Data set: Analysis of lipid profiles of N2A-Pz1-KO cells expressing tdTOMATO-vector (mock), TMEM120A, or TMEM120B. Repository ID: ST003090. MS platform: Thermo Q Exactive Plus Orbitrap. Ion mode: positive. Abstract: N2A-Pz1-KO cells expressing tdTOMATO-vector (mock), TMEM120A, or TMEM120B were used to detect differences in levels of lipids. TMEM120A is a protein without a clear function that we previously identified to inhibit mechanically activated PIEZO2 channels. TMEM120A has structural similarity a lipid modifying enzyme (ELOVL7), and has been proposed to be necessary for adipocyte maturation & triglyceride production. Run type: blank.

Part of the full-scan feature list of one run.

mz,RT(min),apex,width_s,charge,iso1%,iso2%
334.1554,7.11,2.6e4,14,-,-,-
429.2799,7.11,1.9e4,45,-,-,-
837.2710,7.11,1.3e4,20,-,-,-
404.2635,7.11,1.3e4,40,-,-,-
372.0652,7.12,3.9e4,37,-,-,-
502.2428,7.12,1.7e4,37,-,-,-
502.3049,7.12,1.4e4,19,-,-,-
429.1313,7.12,1.3e4,17,-,-,-
435.1982,7.12,1.9e4,47,-,-,-
446.2166,7.13,1.5e4,15,-,-,-
376.0593,7.13,1.4e4,40,-,-,-
346.2218,7.14,3.9e4,13,-,-,-
348.9411,7.14,2.9e4,47,-,-,-
317.1288,7.14,2.5e4,7,-,-,-
418.1958,7.15,4.0e4,16,-,-,-
395.1458,7.15,2.5e4,23,-,-,-
307.1869,7.15,2.3e4,40,-,-,-
402.0936,7.15,1.6e4,39,-,-,-
323.2211,7.15,1.4e4,19,-,-,-
366.9766,7.16,3.7e4,53,-,-,-
626.9693,7.16,1.3e4,42,-,-,-
332.9985,7.17,3.0e4,38,-,-,-
411.0239,7.17,2.8e4,70,-,-,-
368.9164,7.17,2.3e4,60,-,-,-
418.1062,7.18,3.6e4,41,-,-,-
823.3133,7.18,2.5e4,13,-,-,-
338.9617,7.18,2.4e4,54,-,-,-
352.9834,7.19,2.8e4,45,-,-,-
344.2057,7.19,2.3e4,12,-,-,-
417.1124,7.19,2.0e4,19,-,-,-
400.0965,7.19,1.5e4,33,-,-,-
818.3580,7.19,3.8e4,17,-,-,-
396.2949,7.19,2.9e4,44,-,-,-
334.2751,7.19,2.8e4,27,-,-,-
374.9074,7.19,2.5e4,57,-,-,-
674.5037,7.19,1.7e4,23,-,-,-
341.1949,7.19,1.6e4,28,-,-,-
550.9110,7.19,1.3e4,12,-,-,-
409.0235,7.20,4.6e4,62,-,-,-
374.0622,7.20,3.5e4,41,-,-,-
306.9192,7.20,2.2e4,49,-,-,-
418.6975,7.20,2.1e4,16,-,-,-
339.1107,7.23,3.0e4,34,-,-,-
344.2052,7.23,1.9e4,7,-,-,-
538.3367,7.23,1.8e4,13,-,-,-
307.2665,7.23,1.8e4,29,-,-,-
362.2317,7.23,1.6e4,50,-,-,-
819.3613,7.23,1.3e4,21,-,-,-
311.1848,7.24,2.1e4,11,-,-,-
319.1747,7.25,1.3e4,44,-,-,-
372.3465,7.26,3.0e4,21,-,-,-
593.9052,7.26,2.5e4,7,-,-,-
423.1406,7.27,3.5e4,18,1,32,-
370.9480,7.27,2.1e4,51,-,-,-
346.1278,7.27,1.3e4,34,-,-,-
350.2530,7.27,1.3e4,14,-,-,-
418.1852,7.28,1.4e4,12,-,-,-
317.1287,7.29,2.8e4,6,-,-,-
402.1906,7.29,1.6e4,12,-,-,-
419.1070,7.29,1.5e4,9,-,-,-
407.1458,7.29,1.3e4,29,-,-,-
319.1510,7.29,1.3e4,8,-,-,-
332.3151,7.30,2.5e4,22,-,-,-
303.1990,7.30,1.7e4,26,-,-,-
361.3416,7.30,1.6e4,46,-,-,-
349.1614,7.30,1.5e4,48,-,-,-
346.1643,7.31,4.4e4,38,-,-,-
651.2190,7.31,3.1e4,17,1,41,-
384.3101,7.31,1.3e4,33,-,-,-
376.3038,7.32,4.8e4,56,-,-,-
307.1510,7.33,5.5e4,47,1,18,-
344.2058,7.33,1.9e4,5,-,-,-
353.0778,7.34,4.8e4,57,-,-,-
310.2709,7.34,4.7e4,42,-,-,-
389.2144,7.34,3.6e4,40,-,-,-
516.3314,7.34,1.6e4,5,-,-,-
382.3307,7.35,1.3e4,26,-,-,-
564.3371,7.36,5.0e4,27,-,-,-
429.0624,7.36,2.2e4,33,-,-,-
320.2789,7.36,1.8e4,34,-,-,-
311.2199,7.36,1.6e4,5,-,-,-
455.2744,7.37,1.8e4,10,-,-,-
334.1554,7.38,3.0e4,9,-,-,-
317.1286,7.38,2.7e4,3,-,-,-
375.3065,7.38,2.6e4,37,-,-,-
346.9708,7.38,3.6e4,54,-,-,-
502.3154,7.38,2.4e4,13,1,44,-
344.2055,7.38,2.2e4,3,-,-,-
348.2374,7.38,1.6e4,39,-,-,-
565.3407,7.38,1.4e4,26,-,-,-
658.9957,7.38,1.3e4,34,-,-,-
317.1289,7.40,2.3e4,4,-,-,-
309.1665,7.41,1.6e4,20,-,-,-
415.2109,7.42,3.0e4,14,-,-,-
344.2057,7.42,2.2e4,3,-,-,-
363.1770,7.42,2.1e4,51,-,-,-
370.3309,7.43,3.4e4,36,-,-,-
301.2844,7.43,2.9e4,16,-,-,-
345.2264,7.44,1.4e4,24,-,-,-
308.2061,7.45,1.3e4,23,-,-,-
